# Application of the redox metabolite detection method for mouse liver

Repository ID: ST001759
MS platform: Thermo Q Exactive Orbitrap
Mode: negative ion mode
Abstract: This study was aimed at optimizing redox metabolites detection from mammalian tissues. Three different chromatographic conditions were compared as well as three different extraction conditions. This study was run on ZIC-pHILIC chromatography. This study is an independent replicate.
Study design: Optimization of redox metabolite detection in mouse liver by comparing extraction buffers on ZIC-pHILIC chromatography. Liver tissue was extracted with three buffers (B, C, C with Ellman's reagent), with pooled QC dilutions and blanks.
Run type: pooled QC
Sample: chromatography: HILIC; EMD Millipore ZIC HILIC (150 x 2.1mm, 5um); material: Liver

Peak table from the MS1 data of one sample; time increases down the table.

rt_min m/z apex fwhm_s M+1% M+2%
15.57 221.182 3.1e4 8 - -
15.57 125.097 2.1e4 8 - -
15.57 350.870 2.0e4 17 - -
15.57 139.015 1.9e4 12 - -
15.59 76.970 1.6e5 30 - -
15.59 416.947 4.0e4 5 - -
15.59 183.968 2.1e4 65 - -
15.62 115.004 9.7e4 11 - -
15.62 257.982 8.7e4 5 - -
15.62 503.055 6.5e4 3 - -
15.62 124.007 6.2e4 6 - -
15.62 145.014 5.5e4 6 - -
15.62 195.051 5.3e4 11 - -
15.62 364.991 4.6e4 3 - -
15.62 152.989 4.2e4 6 - -
15.62 295.885 3.8e4 6 - -
15.62 297.883 3.4e4 6 - -
15.62 286.920 3.0e4 4 - -
15.62 259.984 2.9e4 3 - -
15.62 142.051 2.7e4 24 - -
15.62 134.986 2.7e4 24 - -
15.62 426.938 2.7e4 4 - -
15.62 286.060 2.4e4 15 - -
15.62 213.143 2.1e4 66 - -
15.62 255.901 2.1e4 5 - -
15.67 280.905 3.5e4 29 - -
15.67 118.009 2.2e4 36 - -
15.67 138.942 2.0e4 63 - -
15.69 310.878 4.1e4 39 - -
15.69 428.826 1.8e4 5 - -
15.74 125.097 1.8e4 17 - -
15.77 141.019 2.4e4 127 - -
15.77 169.098 2.1e4 71 - -
15.77 141.056 2.0e4 36 - -
15.77 163.077 1.9e4 11 - -
15.79 101.061 1.7e5 409 - -
15.79 199.098 3.1e4 45 - -
15.79 234.933 1.9e4 7 - -
15.82 207.139 2.3e4 11 - -
15.82 211.134 2.0e4 32 - -
15.82 164.940 1.9e4 26 - -
15.84 162.960 1.5e5 17 - -
15.84 164.955 2.3e4 54 - -
15.84 368.871 2.0e4 6 - -
15.84 145.087 2.0e4 32 - -
15.84 165.997 1.8e4 20 - -
15.84 159.103 1.8e4 21 - -
15.87 146.966 7.8e4 240 - -
15.87 296.883 3.0e4 14 - -
15.89 133.066 2.2e4 39 - -
15.89 149.061 1.8e4 21 - -
15.92 234.158 2.5e4 5 - -
15.92 188.955 2.2e4 44 - -
15.94 124.007 2.8e4 9 - -
15.94 255.901 2.4e4 3 - -
15.94 297.883 1.9e4 6 - -
15.94 179.056 1.8e4 11 - -
15.97 201.113 2.1e4 44 - -
15.99 256.891 4.6e4 104 - -
15.99 224.916 2.1e4 9 - -
15.99 162.093 1.8e4 21 - -
16.02 135.030 1.5e5 170 - -
16.02 265.164 2.1e4 6 - -
16.02 235.954 2.1e4 24 - -
16.02 96.985 2.1e4 39 - -
16.04 414.846 2.3e4 6 - -
16.04 112.999 2.2e4 33 - -
16.07 153.092 2.5e4 53 - -
16.07 166.023 1.8e4 35 - -
16.09 201.077 1.8e4 8 - -
16.12 162.961 1.5e5 119 - -
16.12 152.989 2.0e4 6 - -
16.15 125.061 2.4e4 6 - -
16.15 105.056 2.0e4 51 - -
16.15 90.028 1.8e4 20 - -
16.17 410.837 2.7e4 5 - -
16.17 407.902 1.9e4 6 - -
16.20 135.945 2.8e4 59 - -
16.22 93.019 3.2e4 21 - -
16.25 80.965 1.2e5 60 - -
16.25 157.051 1.8e4 60 - -
16.27 96.977 5.1e4 6 - -
16.27 190.919 2.1e4 47 - -
16.27 164.955 2.0e4 15 - -
16.30 227.071 3.1e4 11 - -
16.30 116.035 2.4e4 78 - -
16.30 152.989 2.2e4 9 - -
16.30 280.236 1.8e4 6 - -
16.32 306.985 4.5e4 3 - -
16.35 166.958 2.8e4 41 - -
16.42 167.038 2.1e4 11 - -
16.45 145.087 2.2e4 21 - -
16.45 125.061 1.9e4 56 - -
16.47 123.009 2.5e4 56 - -
16.47 117.056 2.4e4 27 - -
16.50 158.976 2.6e4 9 - -
16.52 80.965 1.1e5 62 - -
16.52 183.968 2.2e4 9 - -
16.52 133.066 2.0e4 11 - -
16.55 140.035 2.4e4 63 - -
16.55 220.936 2.4e4 12 - -
16.55 165.997 2.1e4 24 - -
16.55 130.051 1.9e4 50 - -
16.57 83.014 2.5e4 38 - -
16.57 172.917 2.2e4 53 - -
16.60 220.147 3.7e4 5 - -
16.60 166.066 2.2e4 14 - -
16.62 141.056 2.0e4 78 - -
16.67 123.056 3.2e4 119 - -
16.67 268.925 2.1e4 3 - -
16.67 134.973 2.1e4 20 - -
16.67 190.919 2.1e4 21 - -
16.75 416.947 2.6e4 8 - -
16.75 223.134 2.6e4 12 - -
16.77 228.205 2.6e4 27 - -
16.77 211.134 2.0e4 42 - -
16.80 131.071 2.7e4 62 - -
16.80 213.143 1.9e4 48 - -
16.80 127.015 1.8e4 6 - -
16.82 188.955 2.0e4 33 - -
16.82 167.038 1.8e4 23 - -
16.85 93.019 3.5e4 54 - -
16.85 116.035 2.4e4 95 - -
16.85 154.088 2.4e4 35 - -
16.87 329.925 3.1e4 27 - -
16.87 138.942 2.8e4 50 - -
16.87 221.182 2.0e4 8 - -
16.87 74.025 1.9e4 15 - -
16.90 328.888 2.2e4 6 - -
16.90 164.940 2.1e4 38 - -
16.90 254.221 1.9e4 11 - -
16.90 201.113 1.9e4 39 - -
16.90 108.046 1.9e4 15 - -
16.92 296.883 2.4e4 13 - -
16.92 268.924 2.1e4 5 - -
16.92 133.066 2.0e4 20 - -
16.95 406.903 7.6e4 189 - -
16.95 306.985 4.6e4 14 - -
16.95 176.028 3.1e4 6 - -
16.95 350.976 2.4e4 27 - -
16.95 134.973 2.1e4 51 - -
16.97 128.035 1.2e5 62 - -
16.97 96.978 6.8e4 21 - -
16.97 97.030 2.2e4 36 - -
16.97 94.030 2.1e4 68 - -
17.00 340.204 2.4e4 15 - -
17.03 127.040 2.9e4 47 - -
17.03 306.898 2.4e4 6 - -
17.03 96.985 2.1e4 29 - -
17.03 141.019 1.9e4 24 - -
17.05 126.020 2.1e4 36 - -
17.05 299.044 2.1e4 6 - -
17.05 346.877 1.8e4 8 - -
17.08 123.045 1.8e4 21 - -
17.10 232.937 2.8e4 27 - -
17.10 212.075 2.2e4 11 - -
17.10 255.919 1.8e4 7 - -
17.13 328.925 1.7e5 222 - -
17.13 166.054 7.7e4 163 - -
17.18 294.179 2.6e4 24 - -
17.18 211.134 2.3e4 17 - -
17.18 199.098 2.3e4 39 - -
17.18 157.051 1.9e4 12 - -
17.20 314.886 9.4e4 163 - -
17.20 125.097 1.8e4 42 - -
17.23 165.997 2.0e4 36 - -
17.25 111.009 5.0e4 29 - -
17.25 164.940 2.1e4 11 - -
17.28 183.968 1.8e4 9 - -
17.33 392.864 2.7e4 12 - -
17.33 255.919 2.1e4 15 - -
17.33 130.051 2.0e4 81 - -
17.33 298.914 1.8e4 6 - -
17.38 154.948 1.0e5 54 - -
17.38 395.969 6.9e4 8 - -
17.38 96.977 5.2e4 6 - -
17.38 306.986 4.4e4 8 - -
17.38 416.947 2.4e4 11 - -
17.40 235.954 3.0e4 5 - -
17.48 227.071 2.2e4 5 - -
17.50 362.855 2.8e4 3 - -
17.50 123.902 2.6e4 39 - -
17.50 207.139 2.3e4 42 - -
17.50 114.020 2.2e4 17 - -
17.50 158.976 1.9e4 12 - -
17.50 86.025 1.9e4 69 - -
17.53 257.982 2.2e4 8 - -
17.55 96.978 5.9e4 9 - -
17.55 332.897 3.7e4 6 - -
17.60 137.967 2.2e4 47 - -
17.65 154.948 9.0e4 80 - -
17.65 159.103 2.2e4 12 - -
17.68 96.977 5.1e4 9 - -
17.68 105.056 2.4e4 78 - -
17.68 157.051 2.3e4 38 - -
17.68 213.143 2.2e4 59 - -
17.68 153.092 2.2e4 20 - -
17.68 94.030 2.1e4 66 - -
17.68 96.009 2.1e4 69 - -
17.68 252.944 2.0e4 16 - -
17.68 330.922 1.9e4 24 - -
17.68 141.056 1.9e4 33 - -
17.68 201.113 1.8e4 21 - -
17.70 156.909 7.0e4 48 - -
17.70 208.954 1.9e4 33 - -
17.70 266.929 1.8e4 8 - -
17.73 256.916 1.8e4 9 - -
17.73 416.842 1.8e4 6 - -
17.75 158.909 2.9e4 38 - -
17.75 221.182 2.6e4 8 - -
17.75 166.023 2.1e4 11 - -
17.75 320.896 2.1e4 5 - -
17.78 111.009 4.7e4 18 - -
17.78 220.147 3.4e4 11 - -
17.78 123.009 1.9e4 54 - -
17.80 306.985 1.3e5 3 - -
17.80 257.981 3.9e4 4 - -
17.80 364.991 2.7e4 5 - -
17.80 138.942 2.3e4 15 - -
17.80 157.909 1.9e4 23 - -
17.80 123.045 1.8e4 35 - -
17.83 160.910 2.9e4 41 - -
17.83 124.007 2.4e4 6 - -
17.83 108.046 1.9e4 35 - -
17.85 201.113 2.3e4 15 - -
17.85 234.933 2.2e4 4 - -
17.85 169.098 2.0e4 18 - -
17.85 152.989 1.9e4 21 - -
17.88 96.978 5.1e4 17 - -
17.88 86.025 1.9e4 56 - -
17.91 149.010 3.1e4 15 - -
17.91 97.030 2.8e4 14 - -
17.93 111.009 4.4e4 20 - -
17.93 288.895 2.3e4 23 - -
17.93 416.948 2.1e4 5 - -
17.96 330.922 2.1e4 21 - -
17.98 116.080 3.0e4 270 - -
18.08 96.977 6.0e4 8 - -
18.08 93.019 3.1e4 30 - -
18.11 97.030 2.1e4 24 - -
18.11 306.897 1.8e4 6 - -
18.13 336.868 4.1e4 32 - -
18.16 162.960 1.5e5 27 - -
18.16 125.061 2.5e4 14 - -
18.16 166.023 2.0e4 36 - -
18.16 163.113 1.9e4 27 - -
18.16 116.072 1.9e4 112 - -
18.18 251.947 2.4e4 9 - -
18.18 142.051 2.3e4 84 - -
18.18 182.010 2.1e4 59 - -
18.18 187.061 1.9e4 30 - -
18.21 168.961 3.5e4 154 - -
18.21 201.113 1.8e4 29 - -
18.21 162.093 1.8e4 8 - -
18.23 306.985 2.6e4 8 - -
18.23 172.970 1.4e5 180 - -
18.28 141.056 2.4e4 14 - -
18.28 221.182 2.1e4 20 - -
18.31 154.960 9.9e4 198 - -
18.33 414.845 2.7e4 3 - -
18.38 117.056 2.6e4 127 - -
18.38 141.020 1.9e4 17 - -
18.41 208.954 2.2e4 21 - -
18.41 238.889 2.2e4 24 - -
18.41 138.942 2.0e4 11 - -
18.41 135.945 1.9e4 24 - -
18.41 416.854 1.8e4 8 - -
18.41 159.103 1.8e4 12 - -
18.46 168.013 2.7e4 57 - -
18.46 123.009 2.0e4 38 - -
18.48 165.997 1.8e4 27 - -
18.51 299.888 2.3e4 3 - -
18.51 108.046 1.8e4 32 - -
18.53 94.030 2.1e4 9 - -
18.53 410.837 2.0e4 5 - -
18.53 328.888 2.0e4 34 - -
18.53 139.015 1.8e4 8 - -
18.56 239.140 3.6e4 18 - -
18.56 199.098 2.3e4 48 - -
18.58 96.977 5.4e4 12 - -
18.58 154.972 2.7e4 84 - -
18.58 148.962 2.3e4 11 - -
18.61 116.929 1.7e5 24 - -
18.61 224.083 2.6e4 6 - -
18.61 134.973 1.9e4 26 - -
18.66 111.045 2.4e4 41 - -
18.68 152.035 3.2e4 60 - -
18.68 315.886 1.9e4 17 - -
18.71 176.942 3.4e4 113 - -
18.73 257.982 2.2e4 5 - -
18.73 416.948 2.1e4 6 - -
18.73 364.991 1.8e4 5 - -
18.76 140.978 1.3e5 420 - -
18.76 83.014 2.4e4 63 - -
18.76 141.020 1.9e4 18 - -
18.79 254.919 1.4e5 198 - -
18.79 306.898 2.4e4 45 - -
18.81 221.182 2.3e4 8 - -
18.81 130.051 2.0e4 14 - -
18.84 93.019 2.9e4 24 - -
18.84 112.999 2.2e4 127 - -
18.89 187.061 1.9e4 14 - -
18.91 276.901 3.4e4 39 - -
18.91 482.825 2.3e4 19 - -
18.94 141.056 2.0e4 12 - -
18.94 211.134 1.8e4 60 - -
18.96 294.912 6.6e4 84 - -
18.96 355.879 2.3e4 23 - -
19.01 316.894 5.0e4 60 - -
19.01 376.861 5.4e4 108 15 -
19.01 354.879 5.2e4 211 - -
19.01 182.010 1.8e4 23 - -
19.04 196.936 2.1e4 107 - -
19.06 382.866 3.8e4 29 - -
19.06 159.103 1.9e4 42 - -
19.09 194.952 9.5e4 193 - -
19.09 105.936 2.8e4 47 - -
19.09 169.098 2.1e4 23 - -
19.09 194.940 1.9e4 15 - -
19.09 255.919 1.8e4 3 - -
19.11 114.934 1.9e4 11 - -
19.14 195.906 4.2e4 45 - -
19.14 255.901 2.1e4 9 - -
19.16 224.916 1.8e4 6 - -
19.19 247.912 2.1e4 8 - -
19.19 126.020 1.9e4 14 - -
19.21 135.030 1.4e5 98 - -
19.21 272.883 5.7e4 21 - -
19.21 199.134 2.6e4 12 - -
19.21 151.077 2.4e4 12 - -
19.21 108.046 2.4e4 21 - -
19.21 145.087 2.1e4 27 - -
19.21 201.113 1.8e4 47 - -
19.24 234.945 6.6e4 30 - -
19.24 131.071 3.4e4 6 - -
19.24 286.922 2.1e4 14 - -
19.24 168.013 1.9e4 21 - -
19.26 306.985 1.3e5 3 - -
19.26 257.981 5.0e4 3 - -
19.26 416.947 2.6e4 5 - -
19.26 93.019 2.8e4 12 - -
19.26 154.087 2.3e4 42 - -
19.26 179.056 1.8e4 11 - -
19.29 175.025 1.6e5 14 - -
19.31 262.908 1.2e5 446 - -
19.31 352.895 3.3e4 29 - -
19.31 173.082 2.8e4 74 - -
19.31 138.942 1.9e4 27 - -
19.31 166.023 1.8e4 15 - -
19.31 130.051 1.8e4 15 - -
19.34 300.917 4.1e4 30 - -
19.34 288.887 3.3e4 27 - -
19.34 141.019 2.3e4 9 - -
19.34 448.837 2.3e4 16 - -
19.34 341.869 1.8e4 16 - -
19.36 328.879 1.2e5 78 - -
19.36 394.852 8.7e4 55 - -
19.36 355.879 3.6e4 15 23 -
19.36 149.010 2.5e4 24 - -
19.36 178.934 2.3e4 6 - -
19.36 114.934 2.0e4 11 - -
19.39 114.020 2.1e4 66 - -
19.39 361.865 2.0e4 15 - -
19.39 322.893 1.9e4 10 - -
19.41 340.910 3.4e4 20 - -
19.41 93.019 2.9e4 9 - -
19.41 524.830 2.6e4 9 - -
19.41 123.009 2.5e4 29 - -
19.41 142.051 2.2e4 53 - -
19.41 165.997 2.0e4 8 - -
19.41 358.881 1.9e4 6 - -
19.43 488.829 2.6e4 16 - -
19.44 311.892 8.4e4 38 - -
19.44 200.958 6.5e4 77 - -
19.44 418.866 2.8e4 23 - -
19.44 140.035 2.4e4 41 - -
19.44 472.834 2.4e4 5 - -
19.44 182.010 2.1e4 41 - -
19.44 375.874 1.9e4 15 - -
19.46 266.929 7.7e4 51 - -
19.46 553.797 2.2e4 3 - -
19.46 199.134 2.0e4 15 - -
19.46 458.859 2.0e4 42 - -
19.49 434.843 7.5e4 48 14 9
19.49 500.815 5.8e4 40 - -
19.49 122.033 3.1e4 27 - -
19.49 125.097 2.8e4 12 - -
19.49 312.902 2.3e4 3 - -
19.49 227.071 2.1e4 6 - -
19.49 127.040 2.1e4 32 - -
19.49 414.848 1.9e4 9 - -
19.49 207.139 1.8e4 6 - -
19.51 594.795 1.9e4 14 - -
19.53 388.865 2.5e4 6 - -
19.54 364.874 1.0e5 37 - -
19.56 417.856 7.1e4 12 - -
19.56 220.147 3.3e4 8 - -
19.56 406.882 2.8e4 32 - -
19.56 101.981 2.8e4 48 - -
19.56 518.850 2.5e4 29 - -
